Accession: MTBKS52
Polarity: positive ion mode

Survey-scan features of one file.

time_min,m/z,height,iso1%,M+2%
5.21,509.147,2.3e1,-,-
5.21,537.245,1.6e1,-,-
5.22,191.143,4.9e1,-,-
5.22,130.969,4.4e1,-,-
5.23,191.147,4.9e1,-,-
5.23,263.975,3.8e1,-,-
5.23,105.033,3.5e1,-,-
5.23,550.244,2.6e1,-,-
5.24,154.996,2.2e1,-,-
5.25,128.951,3.6e1,-,-
5.26,891.184,3.9e1,-,-
5.28,592.061,5.1e1,-,-
5.28,829.181,4.6e1,-,-
5.29,494.893,3.2e1,-,-
5.29,355.099,2.1e1,-,-
5.29,1969.559,1.6e1,-,-
5.29,588.078,7.2e1,30,-
5.29,354.088,6.2e1,-,-
5.29,522.251,5.4e1,-,-
5.29,509.120,2.5e1,-,-
5.29,1017.264,2.2e1,-,-
5.29,766.295,1.6e1,-,-
5.30,525.127,4.4e1,-,-
5.30,1241.410,2.9e1,-,-
5.30,509.132,2.9e1,-,-
5.30,1007.246,2.8e1,-,-
5.30,636.053,1.8e1,-,-
5.31,757.199,5.3e1,-,-
5.31,956.248,4.6e1,-,-
5.34,133.102,5.8e1,-,-
5.34,351.076,5.6e1,-,-
5.34,186.964,2.7e1,-,-
5.34,209.156,2.3e1,-,-
5.34,948.819,1.6e1,-,-
5.34,285.072,1.4e1,-,-
5.35,149.132,2.6e1,-,-
5.36,110.019,1.8e1,-,-
5.36,100.511,1.3e1,-,-
5.38,1044.172,1.3e1,-,-
5.39,837.276,2.4e1,-,-
5.39,836.285,2.0e1,-,-
5.40,479.119,1.7e1,-,-
5.40,159.968,1.6e1,-,-
5.41,520.234,4.0e1,-,-
5.44,775.225,3.7e1,-,-
5.44,145.928,1.5e1,-,-
5.45,102.093,2.5e1,-,-
5.45,149.022,1.6e1,-,-
5.46,112.015,2.6e1,-,-
5.46,419.153,2.2e1,-,-
5.47,771.228,2.7e1,-,-
5.48,437.160,2.4e1,-,-
5.48,492.127,2.3e1,-,-
5.49,509.136,3.8e1,-,-
5.50,495.150,5.9e1,-,-
5.51,177.057,1.6e1,-,-
5.52,771.215,4.3e1,48,-
5.53,755.259,6.5e1,41,-
5.53,671.207,5.1e1,-,-
5.54,491.122,3.7e1,-,-
5.54,736.226,3.3e1,-,-
5.54,714.198,3.1e1,-,-
5.54,760.207,3.1e1,-,-
5.55,102.090,1.7e1,-,-
5.55,742.120,1.4e1,-,-
5.56,801.227,6.6e1,-,-
5.56,557.167,5.6e1,-,-
5.56,592.209,2.5e1,-,-
5.56,100.506,1.4e1,-,-
5.57,128.951,4.6e1,-,-
5.57,835.270,3.9e1,-,-
5.57,110.019,1.9e1,-,-
5.59,666.228,1.6e1,-,-
5.61,112.963,1.6e1,-,-
5.67,429.119,1.7e1,-,-
5.67,100.510,1.5e1,-,-
5.67,283.150,2.1e1,-,-
5.68,568.167,3.8e1,-,-
5.68,739.202,3.7e1,-,-
5.68,419.143,3.6e1,-,-
5.68,437.167,3.4e1,-,-
5.68,769.202,2.3e1,-,-
5.70,493.140,5.4e1,-,-
5.71,128.954,5.0e1,-,-
5.71,659.166,4.5e1,-,-
5.72,671.208,2.4e1,-,-
5.72,916.465,1.7e1,-,-
5.74,111.983,2.5e1,-,-
5.75,128.950,3.8e1,-,-
5.77,112.015,2.9e1,-,-
5.77,154.999,2.0e1,-,-
5.78,519.241,1.7e1,-,-
5.78,331.086,6.1e1,-,-
5.78,330.076,2.0e1,-,-
5.79,331.081,7.2e1,-,-
5.79,130.969,4.9e1,-,-
5.79,271.192,2.3e1,-,-
5.80,581.155,2.2e1,-,-
5.81,186.958,3.1e1,-,-
5.81,177.059,1.4e1,-,-
5.82,468.242,5.9e1,-,-
5.83,745.199,1.5e1,-,-
5.84,719.230,3.1e1,-,-
5.85,227.027,3.4e1,-,-
5.88,775.208,3.5e1,44,-
5.89,139.040,6.0e1,-,-
5.89,237.955,5.4e1,-,-
5.91,515.248,1.7e1,-,-
5.92,527.159,2.8e1,-,-
5.94,703.257,1.8e1,-,-
5.94,689.208,4.3e1,-,-
5.97,687.196,3.1e1,-,-
5.98,186.954,2.9e1,-,-
5.98,115.963,1.8e1,-,-
5.98,100.510,1.6e1,-,-
6.00,111.984,2.0e1,-,-
6.00,1469.518,1.5e1,-,-
6.01,154.999,2.6e1,-,-
6.01,102.091,2.4e1,-,-
6.04,130.969,5.2e1,-,-
6.04,631.167,4.1e1,-,-
6.05,186.957,3.3e1,-,-
6.05,775.226,5.3e1,-,-
6.05,353.090,2.9e1,-,-
6.06,701.216,1.8e1,-,-
6.06,169.982,1.7e1,-,-
6.08,331.079,3.0e1,-,-
6.09,115.965,1.8e1,-,-
6.10,130.968,6.2e1,-,-
6.10,671.211,3.9e1,-,-
6.11,111.986,1.8e1,-,-
6.11,570.330,1.8e1,-,-
6.12,629.130,4.4e1,-,-
6.15,186.957,3.9e1,-,-
6.15,211.136,3.0e1,-,-
6.18,169.972,1.8e1,-,-
6.19,477.148,1.4e1,-,-
6.20,100.506,1.5e1,-,-
6.21,128.953,5.3e1,-,-
6.21,342.314,3.0e1,-,-
6.21,659.214,2.0e1,-,-
6.22,478.146,2.3e1,-,-
6.22,796.261,1.9e1,-,-
6.23,114.971,1.4e1,-,-
6.24,186.961,4.1e1,-,-
6.24,316.158,2.3e1,-,-
6.24,823.347,2.0e1,-,-
6.27,287.058,3.4e1,-,-
6.27,102.092,2.3e1,-,-
6.27,128.956,5.8e1,-,-
6.29,690.207,3.3e1,-,-
6.30,481.318,4.6e1,-,-
6.30,161.134,3.3e1,-,-
6.30,154.998,2.4e1,-,-
6.30,714.293,2.3e1,-,-
6.30,527.162,1.5e1,-,-
6.30,433.138,1.4e1,-,-
6.31,179.146,5.5e1,-,-
6.31,209.156,1.5e1,-,-
6.32,128.952,4.5e1,-,-
6.33,457.118,2.6e1,-,-
6.33,482.318,1.4e1,-,-
6.33,475.123,1.5e1,-,-
6.34,613.159,3.0e1,-,-
6.34,215.163,1.4e1,-,-
6.35,301.253,3.0e1,-,-
6.35,115.967,1.8e1,-,-
6.35,447.222,1.5e1,-,-
6.37,669.183,5.9e1,41,-
6.37,1580.475,2.5e1,-,-
6.37,478.152,2.3e1,-,-
6.37,442.271,2.3e1,-,-
6.38,559.173,5.9e1,-,-
6.38,825.306,2.5e1,-,-
6.38,858.290,2.5e1,-,-
6.38,818.195,1.8e1,-,-
6.38,810.287,4.6e1,-,-
6.38,556.152,4.3e1,-,-
6.38,867.321,1.5e1,-,-
6.38,727.203,1.5e1,-,-
6.39,177.055,4.2e1,-,-
6.39,659.131,2.3e1,-,-
6.39,600.341,2.2e1,-,-
6.40,779.245,4.9e1,-,-
6.40,418.088,2.3e1,-,-
6.40,1539.489,2.2e1,-,-
6.40,879.173,2.1e1,-,-
6.41,802.220,5.5e1,70,-
6.41,780.231,1.8e1,-,-
6.41,1581.437,1.8e1,-,-
6.41,272.108,1.6e1,-,-
6.41,575.200,1.5e1,-,-
6.42,778.231,6.2e1,-,-
6.42,556.162,5.7e1,-,-
6.42,807.198,4.3e1,-,-
6.42,817.201,3.5e1,-,-
6.44,548.289,1.8e1,-,-
6.44,729.206,5.6e1,-,-
6.44,195.139,2.0e1,-,-
6.44,166.087,1.9e1,-,-
